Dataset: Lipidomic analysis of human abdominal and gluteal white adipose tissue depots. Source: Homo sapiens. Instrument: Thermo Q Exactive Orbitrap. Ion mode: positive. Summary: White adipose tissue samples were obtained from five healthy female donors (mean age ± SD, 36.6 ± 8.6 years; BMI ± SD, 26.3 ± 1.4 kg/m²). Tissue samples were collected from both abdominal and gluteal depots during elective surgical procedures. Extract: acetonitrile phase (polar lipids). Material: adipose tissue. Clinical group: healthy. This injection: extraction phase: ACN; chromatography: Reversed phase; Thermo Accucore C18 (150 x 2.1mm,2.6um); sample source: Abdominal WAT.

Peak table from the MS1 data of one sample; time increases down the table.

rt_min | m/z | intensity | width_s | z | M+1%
22.45 | 270.3162 | 5.4e4 | 40 | - | -
22.45 | 274.2748 | 4.9e4 | 50 | - | -
22.49 | 930.8503 | 1.7e5 | 16 | 1 | 58
22.49 | 864.8037 | 1.7e5 | 45 | 1 | 63
22.49 | 263.1648 | 5.1e4 | 32 | - | -
22.49 | 396.9079 | 5.1e4 | 69 | - | -
22.54 | 935.8067 | 1.4e5 | 16 | - | -
22.54 | 604.7913 | 4.6e4 | 37 | - | -
22.58 | 565.8202 | 5.3e4 | 69 | - | -
22.58 | 557.8647 | 5.3e4 | 45 | - | -
22.58 | 450.3588 | 5.0e4 | 69 | - | -
22.63 | 460.2936 | 4.9e4 | 13 | - | -
22.63 | 453.1674 | 4.7e4 | 24 | - | -
22.63 | 336.2388 | 4.1e4 | 32 | - | -
22.67 | 298.2463 | 5.7e4 | 213 | - | -
22.67 | 267.2325 | 4.7e4 | 50 | - | -
22.71 | 392.9378 | 5.2e4 | 40 | - | -
22.76 | 554.4635 | 5.0e4 | 35 | - | -
22.76 | 313.0979 | 4.7e4 | 35 | - | -
22.76 | 830.8090 | 4.3e4 | 19 | - | -
22.80 | 925.7637 | 2.0e5 | 11 | 1 | 49
22.80 | 714.4707 | 5.9e4 | 74 | - | -
22.80 | 271.1160 | 4.6e4 | 32 | - | -
22.80 | 329.3614 | 4.4e4 | 19 | - | -
22.80 | 352.9847 | 4.1e4 | 40 | - | -
22.85 | 643.8369 | 4.6e4 | 11 | - | -
22.85 | 357.2044 | 4.4e4 | 32 | - | -
22.85 | 409.3730 | 4.2e4 | 40 | - | -
22.89 | 436.8587 | 5.5e4 | 85 | - | -
22.94 | 376.3071 | 5.4e4 | 29 | - | -
22.94 | 606.7887 | 4.8e4 | 24 | - | -
22.94 | 464.9128 | 4.6e4 | 37 | - | -
22.94 | 319.2254 | 4.3e4 | 13 | - | -
22.98 | 899.7478 | 1.5e5 | 13 | 1 | 54
22.98 | 852.7314 | 6.6e4 | 53 | - | -
22.98 | 330.2645 | 5.8e4 | 210 | - | -
22.98 | 408.9189 | 5.8e4 | 127 | - | -
22.98 | 687.2034 | 5.2e4 | 109 | - | -
23.02 | 974.8155 | 5.3e4 | 48 | - | -
23.02 | 417.3020 | 5.3e4 | 74 | - | -
23.02 | 575.1268 | 4.3e4 | 16 | - | -
23.07 | 504.3213 | 5.6e4 | 138 | - | -
23.11 | 255.1961 | 5.5e4 | 56 | - | -
23.11 | 585.4781 | 4.5e4 | 24 | - | -
23.11 | 761.2220 | 4.4e4 | 58 | - | -
23.16 | 269.1752 | 5.5e4 | 247 | - | -
23.16 | 336.2388 | 4.6e4 | 21 | - | -
23.16 | 638.3106 | 4.3e4 | 53 | - | -
23.16 | 558.5113 | 4.1e4 | 29 | - | -
23.20 | 416.3549 | 5.4e4 | 48 | - | -
23.25 | 886.7705 | 4.7e4 | 64 | - | -
23.25 | 299.1477 | 4.7e4 | 32 | - | -
23.25 | 303.2900 | 4.5e4 | 21 | - | -
23.25 | 657.5874 | 4.5e4 | 29 | - | -
23.29 | 852.8028 | 3.2e5 | 19 | 1 | 61
23.29 | 857.7587 | 2.7e5 | 16 | 1 | 54
23.29 | 497.8324 | 5.8e4 | 69 | - | -
23.29 | 582.8639 | 5.5e4 | 143 | - | -
23.29 | 820.7801 | 4.7e4 | 19 | - | -
23.29 | 329.1600 | 3.9e4 | 24 | - | -
23.33 | 845.8016 | 6.5e4 | 277 | - | -
23.33 | 272.9452 | 5.3e4 | 40 | - | -
23.33 | 325.2007 | 4.5e4 | 53 | - | -
23.33 | 454.8670 | 4.2e4 | 37 | - | -
23.38 | 699.5975 | 4.9e4 | 80 | - | -
23.38 | 409.2727 | 4.4e4 | 35 | - | -
23.38 | 726.6247 | 4.4e4 | 24 | - | -
23.42 | 898.7962 | 4.7e4 | 24 | - | -
23.47 | 908.7918 | 5.4e4 | 35 | - | -
23.47 | 891.7858 | 5.4e4 | 127 | - | -
23.47 | 810.7190 | 4.2e4 | 40 | - | -
23.51 | 461.3284 | 6.4e4 | 27 | - | -
23.51 | 391.3421 | 5.5e4 | 50 | - | -
23.51 | 481.2852 | 5.1e4 | 64 | - | -
23.51 | 383.3167 | 4.9e4 | 50 | - | -
23.55 | 837.7378 | 5.9e4 | 157 | - | -
23.55 | 263.1648 | 4.8e4 | 32 | - | -
23.55 | 325.2379 | 4.6e4 | 50 | - | -
23.60 | 659.5158 | 5.1e4 | 64 | - | -
23.64 | 542.9292 | 5.9e4 | 263 | - | -
23.64 | 356.3895 | 5.4e4 | 37 | - | -
23.64 | 820.7401 | 4.7e4 | 35 | - | -
23.64 | 356.2894 | 4.6e4 | 69 | - | -
23.64 | 296.2310 | 4.3e4 | 13 | - | -
23.64 | 328.2574 | 4.3e4 | 24 | - | -
23.64 | 797.7445 | 4.0e4 | 19 | - | -
23.69 | 696.5796 | 5.0e4 | 21 | - | -
23.69 | 261.1493 | 4.6e4 | 56 | - | -
23.73 | 932.8669 | 7.6e4 | 16 | 1 | 79
23.73 | 937.8222 | 6.0e4 | 11 | - | -
23.73 | 453.1670 | 4.9e4 | 19 | - | -
23.78 | 390.3226 | 4.4e4 | 29 | - | -
23.82 | 264.9290 | 5.2e4 | 53 | - | -
23.91 | 286.9078 | 5.4e4 | 40 | - | -
23.95 | 659.5153 | 4.8e4 | 43 | - | -
23.95 | 886.7675 | 4.4e4 | 29 | - | -
23.95 | 267.2325 | 3.9e4 | 21 | - | -
24.00 | 906.8528 | 2.0e5 | 13 | 1 | 61
24.00 | 911.8060 | 1.8e5 | 16 | 1 | 71
24.00 | 352.9848 | 5.3e4 | 24 | - | -
